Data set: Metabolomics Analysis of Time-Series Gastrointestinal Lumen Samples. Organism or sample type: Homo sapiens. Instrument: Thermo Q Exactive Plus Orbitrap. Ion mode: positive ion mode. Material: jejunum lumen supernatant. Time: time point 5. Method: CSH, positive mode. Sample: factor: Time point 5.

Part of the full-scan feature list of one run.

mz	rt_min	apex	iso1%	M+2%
472.9037	11.47	6.8e5	-	-
750.7154	11.47	2.6e5	65	-
1117.9166	11.47	1.6e5	91	-
750.7965	11.47	1.1e5	-	-
743.6132	11.48	3.7e5	59	-
214.0644	11.48	1.5e5	-	-
602.8618	11.48	1.2e5	-	-
278.8942	11.48	9.8e4	-	-
194.1182	11.49	1.6e5	-	-
534.8743	11.49	1.6e5	-	-
196.1203	11.49	1.1e5	-	-
160.0317	11.49	1.1e5	-	-
256.0474	11.49	1.0e5	-	-
164.1369	11.51	1.0e5	-	-
214.1132	11.52	1.9e5	-	-
744.8538	11.52	1.8e5	-	-
294.9400	11.52	4.1e5	-	-
158.0199	11.52	1.3e5	-	-
532.8598	11.52	1.2e5	-	-
214.0307	11.53	7.3e5	-	-
214.1455	11.53	7.2e5	-	-
158.0352	11.53	1.3e5	-	-
384.3681	11.54	9.8e4	-	-
140.9976	11.55	1.2e5	-	-
548.8304	11.55	9.9e4	-	-
252.0467	11.55	1.9e5	-	-
431.2399	11.55	1.0e5	-	-
140.9978	11.56	1.2e5	-	-
132.1388	11.56	1.0e5	-	-
135.1021	11.57	5.6e5	-	-
702.8657	11.58	1.7e5	-	-
196.2198	11.58	1.1e5	-	-
540.8914	11.58	6.7e5	-	-
225.2100	11.58	5.6e5	-	-
352.8989	11.58	4.9e5	-	-
490.8711	11.58	2.1e5	-	-
167.1549	11.58	1.6e5	-	-
321.2609	11.58	1.4e5	-	-
430.2451	11.60	2.7e5	-	-
624.8503	11.60	1.3e5	-	-
488.8742	11.61	4.5e5	-	-
803.5465	11.61	4.1e5	50	-
304.2622	11.61	1.8e5	-	-
158.0352	11.61	1.4e5	-	-
232.1149	11.61	1.1e5	-	-
449.1555	11.61	1.1e5	-	-
419.3167	11.61	1.1e5	-	-
158.0634	11.61	1.0e5	-	-
332.2210	11.61	1.0e5	-	-
173.0791	11.62	2.6e5	-	-
214.0645	11.62	1.7e5	-	-
885.7905	11.62	1.6e5	33	-
198.1966	11.62	1.4e5	-	-
588.8212	11.62	1.0e5	-	-
213.2330	11.63	1.1e5	-	-
315.2112	11.64	2.7e5	-	-
844.8013	11.64	1.3e5	-	-
187.0582	11.64	2.5e5	-	-
566.8906	11.64	1.8e5	-	-
214.0606	11.64	1.3e5	-	-
469.3305	11.64	1.3e5	-	-
196.2218	11.65	1.1e5	-	-
125.1078	11.66	6.4e5	-	-
214.1163	11.66	1.9e5	-	-
196.1801	11.66	1.5e5	-	-
786.8418	11.66	1.4e5	-	-
122.0969	11.66	1.1e5	-	-
320.2572	11.67	6.9e5	-	-
854.8292	11.67	1.5e5	-	-
378.2991	11.67	1.4e5	-	-
776.8138	11.67	1.0e5	-	-
142.0043	11.67	4.0e5	-	-
718.8544	11.67	1.3e5	-	-
172.1337	11.67	1.3e5	-	-
626.3508	11.67	1.0e5	-	-
214.0358	11.69	6.2e5	-	-
354.8957	11.69	1.6e5	-	-
196.1807	11.69	1.6e5	-	-
352.2472	11.69	1.5e5	-	-
334.2364	11.70	1.9e5	-	-
546.8330	11.70	1.3e5	-	-
666.8375	11.70	1.2e5	-	-
466.3811	11.70	1.1e5	-	-
257.1691	11.70	1.1e5	-	-
151.0971	11.70	1.9e5	-	-
194.1183	11.70	1.7e5	-	-
278.2492	11.70	1.2e5	-	-
451.3628	11.70	1.0e5	-	-
239.2255	11.71	3.4e5	-	-
481.2555	11.71	1.1e5	-	-
215.0356	11.71	1.1e5	-	-
218.9206	11.72	2.7e5	-	-
415.2131	11.72	1.0e5	-	-
420.8864	11.73	5.6e5	-	-
449.3391	11.73	3.2e5	-	-
158.1909	11.73	1.9e5	-	-
1119.9319	11.73	1.8e5	78	-
196.1597	11.73	1.5e5	-	-
198.1351	11.73	1.1e5	-	-
130.1618	11.73	2.4e5	-	-
284.9112	11.73	1.5e5	-	-
214.1231	11.73	1.1e5	-	-
254.2487	11.74	1.2e5	-	-
186.2224	11.75	2.0e5	-	-
410.8576	11.75	1.9e5	-	-
180.1027	11.75	1.7e5	-	-
144.1389	11.75	1.1e5	-	-
177.0221	11.75	1.0e5	-	-
450.3593	11.76	2.8e5	-	-
478.8453	11.76	2.1e5	-	-
210.0591	11.76	1.5e5	-	-
158.0198	11.76	1.3e5	-	-
198.9574	11.76	1.3e5	-	-
256.0473	11.76	1.1e5	-	-
214.1129	11.76	2.3e5	-	-
343.3331	11.76	1.7e5	-	-
216.9234	11.77	7.4e5	-	-
214.0357	11.77	5.8e5	-	-
158.9646	11.77	4.7e5	-	-
220.0518	11.77	1.5e5	-	-
548.4694	11.77	1.4e5	-	-
170.1544	11.77	1.0e5	-	-
214.1502	11.78	6.9e5	-	-
384.3680	11.78	1.3e5	-	-
399.3960	11.79	1.6e5	-	-
394.2949	11.79	1.2e5	-	-
397.3803	11.79	3.0e5	20	-
350.2554	11.79	1.9e5	-	-
217.0985	11.79	1.2e5	-	-
167.1548	11.80	2.5e5	-	-
725.6272	11.82	5.4e5	-	-
163.1486	11.82	3.4e5	-	-
750.7142	11.82	3.0e5	-	-
181.6734	11.82	2.1e5	-	-
357.8462	11.82	1.8e5	-	-
165.1643	11.82	1.4e5	-	-
388.3433	11.82	1.1e5	-	-
247.2430	11.82	6.1e5	-	-
215.1802	11.82	5.6e5	-	-
371.3173	11.82	5.4e5	-	-
745.6286	11.82	5.1e5	-	-
386.3798	11.82	5.0e5	-	-
205.1958	11.82	5.0e5	-	-
358.0848	11.82	4.6e5	-	-
236.1685	11.82	4.5e5	-	-
159.1531	11.82	4.3e5	-	-
285.2586	11.82	4.3e5	-	-
357.8346	11.82	3.5e5	41	-
367.3371	11.82	1.5e5	-	-
481.4006	11.82	1.2e5	-	-
217.1958	11.83	7.2e5	-	-
133.1016	11.83	7.2e5	-	-
181.4272	11.83	6.2e5	-	-
304.1831	11.83	5.8e5	-	-
131.0859	11.83	5.1e5	-	-
201.1644	11.83	5.0e5	-	-
299.2743	11.83	4.5e5	-	-
737.6983	11.83	4.1e5	71	-
274.2751	11.83	4.1e5	-	-
261.2588	11.83	3.8e5	-	-
159.0416	11.83	3.8e5	-	-
159.1173	11.83	3.7e5	-	-
301.2901	11.83	3.4e5	-	-
128.0624	11.83	3.3e5	-	-
358.0975	11.83	2.1e5	-	-
187.1487	11.83	1.6e5	-	-
766.7460	11.83	1.5e5	-	-
121.0288	11.83	1.3e5	-	-
159.5883	11.83	1.2e5	-	-
121.1017	11.83	1.2e5	-	-
209.0815	11.83	1.1e5	-	-
159.6999	11.83	1.1e5	-	-
780.7622	11.84	7.3e5	48	-
313.2902	11.84	6.1e5	-	-
216.0799	11.84	1.7e5	-	-
173.1331	11.84	1.4e5	-	-
751.7116	11.85	6.0e5	-	-
145.1017	11.85	4.3e5	-	-
1417.3468	11.85	3.5e5	-	-
214.1508	11.85	6.1e5	-	-
478.3702	11.85	1.9e5	-	-
350.2554	11.87	1.6e5	-	-
214.1097	11.88	3.1e5	-	-
391.2561	11.88	1.5e5	-	-
214.0310	11.88	7.5e5	-	-
214.0677	11.89	2.3e5	-	-
462.8748	11.89	1.4e5	-	-
220.9352	11.89	1.3e5	-	-
284.2786	11.89	1.1e5	-	-
600.8478	11.90	1.4e5	-	-
132.1388	11.90	1.4e5	-	-
744.8536	11.90	1.3e5	-	-
194.1181	11.90	1.2e5	-	-
429.2416	11.90	4.8e5	-	-
608.8792	11.90	4.1e5	-	-
598.8502	11.90	3.6e5	-	-
530.8624	11.90	2.7e5	-	-
288.9232	11.90	2.4e5	-	-
556.8620	11.90	2.4e5	-	-
546.8330	11.90	2.2e5	-	-
746.6320	11.90	1.8e5	-	-
1119.9339	11.90	1.4e5	-	-
334.2365	11.90	1.4e5	-	-
498.9030	11.91	2.5e5	-	-
142.1595	11.91	1.3e5	-	-
356.9105	11.91	1.1e5	-	-
214.0640	11.92	2.1e5	-	-
566.8908	11.92	1.1e5	-	-
372.3206	11.92	1.0e5	-	-
196.1810	11.93	1.8e5	-	-
140.9978	11.93	1.4e5	-	-
215.1058	11.93	1.4e5	-	-
200.1927	11.94	1.8e5	-	-
158.0354	11.94	1.5e5	-	-
743.6694	11.94	1.3e5	-	-
217.1057	11.94	1.2e5	-	-
164.1369	11.94	1.1e5	-	-
676.8662	11.94	1.6e5	-	-
590.8182	11.94	1.1e5	-	-
214.0573	11.95	1.2e5	-	-
187.1269	11.95	1.0e5	-	-
214.1500	11.96	7.4e5	-	-
213.2284	11.96	1.9e5	-	-
732.6728	11.96	1.1e5	-	-
624.8493	11.96	1.0e5	-	-
451.3627	11.96	1.4e5	-	-
157.9923	11.96	1.1e5	-	-
320.2573	11.97	4.7e5	14	-
318.2417	11.97	2.4e5	-	-
214.1129	11.97	2.1e5	-	-
192.1391	11.97	1.9e5	-	-
252.2330	11.97	1.2e5	-	-
786.8423	11.97	1.0e5	-	-
449.3389	11.98	3.1e5	36	-
466.3815	11.98	1.6e5	-	-
803.5458	11.98	1.6e5	-	-
430.2452	11.98	1.3e5	-	-
416.3746	11.98	1.1e5	-	-
214.0666	11.98	2.0e5	-	-
341.3177	11.98	1.4e5	-	-
173.0792	11.98	1.2e5	-	-
214.1094	11.99	4.2e5	-	-
422.3279	11.99	1.7e5	-	-
588.8211	11.99	1.3e5	-	-
214.1204	11.99	1.3e5	-	-
436.3275	12.00	3.3e5	-	-
336.2521	12.00	3.2e5	-	-
438.3499	12.00	2.4e5	-	-
381.2992	12.00	1.5e5	-	-
352.2471	12.00	1.5e5	-	-
302.1416	12.01	1.4e5	-	-
682.8083	12.01	1.4e5	-	-
214.1163	12.01	1.2e5	-	-
170.1545	12.01	1.2e5	-	-
447.9053	12.01	1.1e5	-	-
187.0581	12.02	2.5e5	-	-
284.9943	12.03	1.1e5	-	-
304.2622	12.04	1.7e5	-	-
130.1617	12.04	2.4e5	-	-
757.6861	12.04	2.3e5	42	-
752.7309	12.04	1.5e5	56	-
214.9527	12.04	1.1e5	-	-
359.3281	12.05	1.2e5	-	-
214.1129	12.06	2.2e5	-	-
258.1507	12.07	1.4e5	-	-
238.0686	12.07	1.2e5	-	-
760.8275	12.07	1.8e5	-	-
151.0971	12.07	1.5e5	-	-
140.9979	12.07	1.4e5	-	-
243.9425	12.08	1.6e5	-	-
449.1556	12.08	1.2e5	-	-
196.1594	12.09	1.7e5	-	-
520.4379	12.09	1.2e5	-	-
167.0346	12.10	2.0e5	-	-
379.9178	12.10	1.2e5	-	-
342.3123	12.11	1.1e5	-	-
764.5767	12.11	1.0e5	-	-
152.1440	12.11	1.3e5	-	-
422.3278	12.12	1.7e5	-	-
159.0272	12.12	1.6e5	-	-
153.1391	12.13	3.7e5	-	-
144.1752	12.13	3.0e5	-	-
122.0968	12.14	1.4e5	-	-
274.8823	12.14	1.3e5	-	-
142.1596	12.14	1.3e5	-	-
199.1818	12.14	1.1e5	-	-
590.8183	12.15	1.1e5	-	-
214.1500	12.16	6.8e5	-	-
157.9911	12.16	1.1e5	-	-
130.1644	12.16	1.4e5	-	-
240.2289	12.16	1.1e5	-	-
209.2020	12.17	3.3e5	-	-
297.2631	12.17	2.9e5	-	-
214.0680	12.17	2.1e5	-	-
343.3332	12.18	2.0e5	-	-
481.2556	12.18	1.5e5	-	-
457.4377	12.18	1.1e5	-	-
384.3680	12.19	1.6e5	-	-
520.4372	12.19	1.3e5	-	-
214.1162	12.20	1.6e5	-	-
158.0199	12.21	1.5e5	-	-
214.0610	12.21	1.4e5	-	-
487.3942	12.21	1.2e5	-	-
132.1662	12.21	1.2e5	-	-
566.8905	12.21	1.1e5	-	-
314.2701	12.22	1.1e5	-	-
188.0545	12.23	5.1e5	-	-
214.1095	12.23	3.0e5	-	-
241.2230	12.23	2.4e5	-	-
214.0645	12.23	2.2e5	-	-
263.2381	12.23	1.4e5	-	-
356.3170	12.23	1.1e5	-	-
281.2681	12.24	2.9e5	-	-
413.3749	12.24	1.6e5	-	-
131.1566	12.24	1.3e5	-	-
284.2960	12.24	1.2e5	-	-
199.1828	12.24	1.1e5	-	-
196.2205	12.24	1.0e5	-	-
197.1682	12.24	1.0e5	-	-
158.1910	12.25	2.7e5	-	-
366.3744	12.25	2.5e5	-	-
391.2560	12.25	2.0e5	-	-
398.3839	12.25	1.8e5	-	-
425.4479	12.25	1.4e5	-	-
415.3909	12.26	2.3e5	-	-
140.9979	12.26	1.1e5	-	-
130.1617	12.26	2.8e5	-	-
160.0150	12.26	1.9e5	-	-
268.2280	12.26	1.9e5	-	-
201.0589	12.26	1.7e5	-	-
130.1647	12.26	1.5e5	-	-
121.0289	12.26	1.5e5	-	-
344.8671	12.26	1.4e5	-	-
228.2334	12.26	1.3e5	-	-
242.1771	12.26	1.2e5	-	-
183.1945	12.26	1.1e5	-	-
166.1596	12.26	1.1e5	-	-
397.3803	12.27	5.8e5	-	-
283.2837	12.27	3.8e5	-	-
298.2751	12.27	3.7e5	-	-
399.3599	12.27	1.8e5	-	-
257.1692	12.27	1.8e5	-	-
312.2546	12.27	1.6e5	-	-
495.4159	12.27	1.4e5	-	-
515.4259	12.27	1.4e5	-	-
354.3128	12.27	1.4e5	-	-
372.3214	12.27	1.3e5	-	-
400.8289	12.27	1.3e5	-	-
191.0712	12.27	1.2e5	-	-
536.8041	12.27	1.2e5	-	-
144.1752	12.28	3.4e5	-	-
259.1484	12.28	3.1e5	-	-
210.0591	12.28	1.8e5	-	-
506.4222	12.28	1.7e5	-	-
196.1812	12.28	1.7e5	-	-
310.2388	12.29	1.6e5	-	-
220.0517	12.29	1.6e5	-	-
371.3646	12.29	1.6e5	-	-
149.0603	12.29	1.0e5	-	-
214.1163	12.30	1.8e5	-	-
140.9978	12.30	1.4e5	-	-
315.2112	12.31	4.8e5	-	-
342.8700	12.31	2.2e5	-	-
254.2489	12.31	1.9e5	-	-
158.0353	12.31	1.6e5	-	-
215.1058	12.31	1.5e5	-	-
362.0191	12.31	1.2e5	-	-
401.3752	12.32	2.6e5	-	-
388.3435	12.32	1.2e5	-	-
141.1391	12.32	1.5e5	-	-
160.0317	12.32	1.4e5	-	-
130.1862	12.32	1.1e5	-	-
199.1824	12.32	1.1e5	-	-
142.0043	12.33	4.4e5	-	-
478.4309	12.33	1.5e5	-	-
198.9574	12.33	1.3e5	-	-
397.3436	12.33	1.2e5	-	-
457.4383	12.33	1.1e5	-	-
385.3805	12.34	5.8e5	-	-
241.1744	12.34	5.6e5	-	-
367.3373	12.34	3.6e5	-	-
399.3961	12.34	3.6e5	-	-
412.8546	12.34	2.5e5	-	-
480.8426	12.34	2.3e5	-	-
214.9574	12.34	1.9e5	-	-
278.2491	12.34	1.7e5	-	-
443.4222	12.34	1.6e5	-	-
208.8920	12.34	1.5e5	-	-
394.2946	12.34	1.4e5	-	-
274.8822	12.34	1.2e5	-	-
217.0981	12.34	1.0e5	-	-
280.1636	12.35	1.5e5	-	-
214.1503	12.35	7.1e5	14	-
225.1969	12.35	2.6e5	-	-
172.1338	12.35	1.7e5	-	-
142.1595	12.35	1.6e5	-	-
472.4381	12.35	1.3e5	-	-
666.8386	12.35	1.2e5	-	-
140.1269	12.36	1.5e5	-	-
287.1800	12.36	1.4e5	-	-
